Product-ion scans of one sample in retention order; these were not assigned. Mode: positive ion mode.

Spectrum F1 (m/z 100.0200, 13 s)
1. 58.9981|66%
2. 59.9989|3%
3. 77.0084|51%
4. 78.0092|2%
5. 82.0137|100%
6. 83.0143|4%
7. 95.0187|9%

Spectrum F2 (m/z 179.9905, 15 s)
1. 70.0654|2%
2. 84.0808|4%
3. 110.0712|1%
4. 115.0239|1%
5. 117.0696|2%
6. 121.0646|2%
7. 133.0346|7%
8. 134.0356|2%
9. 134.0810|2%
10. 136.0757|3%
11. 137.0594|2%
12. 138.0548|1%
13. 138.9637|4%
14. 145.0646|7%
15. 151.0456|2%
16. 153.0046|2%
17. 156.0503|2%
18. 156.9746|62%
19. 157.0341|4%
20. 157.9753|3%
21. 161.0293|7%
22. 161.9796|4%
23. 162.0309|2%
24. 163.0752|9%
25. 170.9896|2%
26. 174.9851|40%
27. 175.9856|2%
28. 179.9905|100%

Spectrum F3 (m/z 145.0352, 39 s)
1. 56.9652|1%
2. 60.0448|1%
3. 60.9867|1%
4. 62.9295|1%
5. 78.9973|2%
6. 84.0810|1%
7. 84.9597|30%
8. 85.0285|2%
9. 86.0059|2%
10. 86.0969|1%
11. 97.0076|8%
12. 98.0965|2%
13. 99.0440|2%
14. 100.1122|1%
15. 102.9704|5%
16. 104.0086|1%
17. 113.0293|2%
18. 116.0496|2%
19. 117.0692|1%
20. 118.0650|2%
21. 121.9660|12%
22. 122.0191|100%
23. 126.9552|2%
24. 128.0492|2%
25. 145.0357|2%

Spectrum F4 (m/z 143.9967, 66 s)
1. 56.9652|3%
2. 62.9296|1%
3. 70.0653|1%
4. 72.0811|2%
5. 78.9972|2%
6. 84.9598|100%
7. 97.0074|10%
8. 98.0600|3%
9. 98.0963|3%
10. 99.0438|2%
11. 102.0129|1%
12. 102.9476|1%
13. 102.9703|20%
14. 116.9724|3%
15. 120.0236|32%
16. 120.9806|5%
17. 121.9660|7%
18. 122.0192|64%
19. 137.9788|1%

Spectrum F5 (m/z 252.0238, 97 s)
1. 59.8878|4%
2. 157.9554|5%
3. 207.0771|10%
4. 233.0924|21%
5. 252.0239|100%

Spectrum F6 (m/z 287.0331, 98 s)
1. 67.9556|2%
2. 70.0655|3%
3. 142.0871|2%
4. 220.0285|10%
5. 222.0245|2%
6. 228.1577|2%
7. 236.0230|3%
8. 238.0379|19%
9. 244.0081|4%
10. 246.0073|5%
11. 256.0484|8%
12. 263.9907|5%
13. 264.0176|100%
14. 264.0461|4%
15. 265.0202|5%
16. 282.0278|94%
17. 283.0322|5%
18. 287.0327|3%

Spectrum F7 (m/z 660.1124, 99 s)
1. 148.8578|5%
2. 188.0055|5%
3. 238.0378|7%
4. 264.0175|100%
5. 282.0278|88%
6. 318.3499|5%
7. 401.7859|5%
8. 453.0601|94%
9. 456.1506|5%

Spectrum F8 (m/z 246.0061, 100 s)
1. 56.9652|3%
2. 58.0349|1%
3. 60.0671|1%
4. 69.0700|2%
5. 79.9581|1%
6. 85.0284|2%
7. 86.0964|100%
8. 87.0997|10%
9. 132.1016|2%
10. 200.9718|1%
11. 202.0175|7%
12. 206.0120|9%
13. 210.0436|8%
14. 220.0283|26%
15. 224.0229|5%
16. 228.0539|1%
17. 236.0229|14%
18. 238.0383|37%

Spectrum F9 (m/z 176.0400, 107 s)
1. 56.9652|14%
2. 100.8713|8%
3. 115.1379|8%
4. 125.0022|16%
5. 125.8781|8%
6. 128.9505|13%
7. 135.9451|9%
8. 142.0192|100%
9. 144.0205|12%
10. 146.0600|16%
11. 153.0255|20%
12. 160.9077|9%

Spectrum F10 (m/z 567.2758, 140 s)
1. 55.8955|5%
2. 72.0812|8%
3. 86.0964|11%
4. 97.9890|6%
5. 210.0850|10%
6. 238.0808|8%
7. 290.3354|7%
8. 352.1842|9%
9. 527.6358|8%
10. 537.2639|9%
11. 567.2737|100%

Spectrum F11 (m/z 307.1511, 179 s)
1. 70.0655|10%
2. 72.0809|7%
3. 84.0809|8%
4. 86.0964|14%
5. 105.0701|9%
6. 119.0852|7%
7. 127.0028|7%
8. 133.1004|9%
9. 149.0595|8%
10. 164.0710|8%
11. 165.0737|8%
12. 195.8363|7%
13. 279.3438|7%
14. 289.1786|11%
15. 307.1492|100%

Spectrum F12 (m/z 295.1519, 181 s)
1. 70.0653|5%
2. 72.0808|4%
3. 74.0597|4%
4. 75.0556|4%
5. 84.0808|9%
6. 86.0962|4%
7. 136.0751|8%
8. 206.1177|8%
9. 263.2101|5%
10. 295.1495|100%

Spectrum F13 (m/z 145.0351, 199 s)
1. 78.9969|2%
2. 84.9597|20%
3. 86.0965|1%
4. 97.0075|10%
5. 102.9701|4%
6. 104.0083|2%
7. 117.0698|2%
8. 121.9660|8%
9. 122.0191|100%
10. 145.0352|3%

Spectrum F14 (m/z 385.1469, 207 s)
1. 70.0653|2%
2. 84.0809|4%
3. 86.0965|3%
4. 87.0441|3%
5. 108.0883|2%
6. 109.0253|3%
7. 146.9635|2%
8. 202.9482|2%
9. 220.1345|2%
10. 385.1465|100%

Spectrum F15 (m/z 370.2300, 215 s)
1. 84.0809|2%
2. 86.0966|2%
3. 96.1089|2%
4. 113.9081|2%
5. 152.1406|2%
6. 157.1006|2%
7. 227.1061|2%
8. 245.1181|3%
9. 301.8110|2%
10. 317.2087|2%
11. 353.2476|3%
12. 370.2281|100%

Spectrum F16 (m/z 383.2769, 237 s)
1. 50.9251|1%
2. 70.0657|2%
3. 84.0810|3%
4. 218.9350|2%
5. 230.2005|2%
6. 276.1785|2%
7. 383.2794|100%

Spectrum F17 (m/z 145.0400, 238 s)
1. 62.9294|2%
2. 78.9971|2%
3. 84.9597|16%
4. 89.0386|10%
5. 97.0076|9%
6. 102.9701|3%
7. 104.0086|3%
8. 105.0697|2%
9. 117.0333|12%
10. 117.0697|4%
11. 121.9661|10%
12. 122.0191|100%

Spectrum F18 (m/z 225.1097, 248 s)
1. 84.0809|7%
2. 104.9643|6%
3. 107.0858|7%
4. 183.1162|13%
5. 225.1092|100%

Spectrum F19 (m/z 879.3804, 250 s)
1. 60.9681|5%
2. 98.0606|5%
3. 145.0283|27%
4. 177.0546|100%
5. 228.9835|6%
6. 323.0921|11%
7. 439.1848|9%
8. 528.3110|6%
9. 546.1216|5%
10. 609.2349|6%

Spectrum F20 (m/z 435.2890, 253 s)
1. 81.0699|11%
2. 84.0809|11%
3. 93.0698|15%
4. 95.0856|26%
5. 105.0697|29%
6. 107.0854|38%
7. 119.0852|15%
8. 121.1010|14%
9. 131.0854|12%
10. 133.1010|28%
11. 145.1009|27%
12. 147.1166|13%
13. 157.1010|12%
14. 159.1167|46%
15. 161.0963|10%
16. 161.1323|34%
17. 171.1172|27%
18. 173.1329|27%
19. 175.1477|11%
20. 185.1321|13%
21. 187.1113|14%
22. 187.1482|17%
23. 197.1323|28%
24. 199.1477|16%
25. 201.1276|15%
26. 215.1424|10%
27. 417.2775|40%
28. 435.2855|100%

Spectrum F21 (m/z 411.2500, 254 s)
1. 55.0080|4%
2. 81.0699|5%
3. 84.0803|4%
4. 93.0696|7%
5. 97.9582|4%
6. 105.0696|5%
7. 107.0854|6%
8. 121.0570|4%
9. 145.1005|6%
10. 147.1170|5%
11. 159.1172|5%
12. 221.8769|4%
13. 347.2767|5%
14. 376.7706|5%
15. 411.2462|100%

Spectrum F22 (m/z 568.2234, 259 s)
1. 72.0809|3%
2. 387.0652|3%
3. 393.2090|41%
4. 394.2130|5%
5. 411.2201|74%
6. 412.2226|5%
7. 429.2304|51%
8. 430.2368|4%
9. 437.9374|4%
10. 447.2419|34%
11. 465.2571|4%
12. 485.7754|3%
13. 491.1814|4%
14. 509.1868|17%
15. 527.1983|100%
16. 528.2002|16%
17. 545.2079|17%

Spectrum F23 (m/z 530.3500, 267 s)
1. 55.0186|4%
2. 120.0807|7%
3. 180.9766|6%
4. 236.1487|22%
5. 319.1411|6%
6. 530.3517|100%

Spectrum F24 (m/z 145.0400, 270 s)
1. 78.9971|2%
2. 84.9597|14%
3. 91.0541|2%
4. 97.0075|7%
5. 102.9700|2%
6. 104.0085|3%
7. 105.0699|3%
8. 117.0696|5%
9. 121.9660|12%
10. 122.0191|100%
11. 130.0777|2%

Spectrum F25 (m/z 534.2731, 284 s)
1. 52.9363|3%
2. 57.9720|3%
3. 109.1007|3%
4. 311.1303|4%
5. 359.4434|3%
6. 429.2305|12%
7. 447.2401|34%
8. 465.2525|100%
9. 466.2502|5%

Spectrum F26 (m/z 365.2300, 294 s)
1. 81.0698|6%
2. 107.0849|6%
3. 119.0853|6%
4. 133.1011|7%
5. 159.1171|7%
6. 173.1325|6%
7. 204.1753|7%
8. 215.9063|6%
9. 227.8099|5%
10. 250.2475|6%
11. 365.2297|100%

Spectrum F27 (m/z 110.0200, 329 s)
1. 55.0546|1%
2. 67.0545|8%
3. 68.0577|1%
4. 72.9373|4%
5. 77.9988|13%
6. 81.0336|2%
7. 81.0699|3%
8. 86.0063|2%
9. 87.0040|100%
10. 88.0042|8%
11. 90.9477|3%
12. 93.0446|1%
13. 96.0092|8%
14. 97.0095|3%

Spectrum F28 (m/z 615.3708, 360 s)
1. 103.9297|4%
2. 124.9263|4%
3. 193.8801|4%
4. 254.7832|3%
5. 259.0802|3%
6. 259.2013|3%
7. 264.0142|3%
8. 277.0889|83%
9. 286.0695|4%
10. 523.3229|21%
11. 544.2350|3%
12. 615.3719|100%

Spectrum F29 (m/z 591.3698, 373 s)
1. 108.0156|3%
2. 125.1635|2%
3. 277.0886|75%
4. 277.1164|4%
5. 499.3254|21%
6. 591.3712|100%

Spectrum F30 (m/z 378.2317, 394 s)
1. 135.1174|1%
2. 163.0767|1%
3. 198.9675|2%
4. 225.0806|1%
5. 243.0901|23%
6. 244.0935|1%
7. 250.8783|1%
8. 261.1006|8%
9. 281.0469|1%
10. 319.1940|38%
11. 320.1967|2%
12. 337.1103|6%
13. 337.2045|100%
14. 338.2078|12%
15. 355.2154|34%
16. 356.2195|5%
17. 359.2580|1%
18. 378.2306|1%

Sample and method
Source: Mus musculus
Mass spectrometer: Q Exactive
Treatment: MV
Strain: C57BL/6N
Sleep: ad libitum
Extract: methanol-water (1:1)
Latitude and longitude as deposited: 42.06 N, 87.67 W
Time: post stress
Material: stool
Method: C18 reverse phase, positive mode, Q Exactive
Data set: ONR Primary - Stool
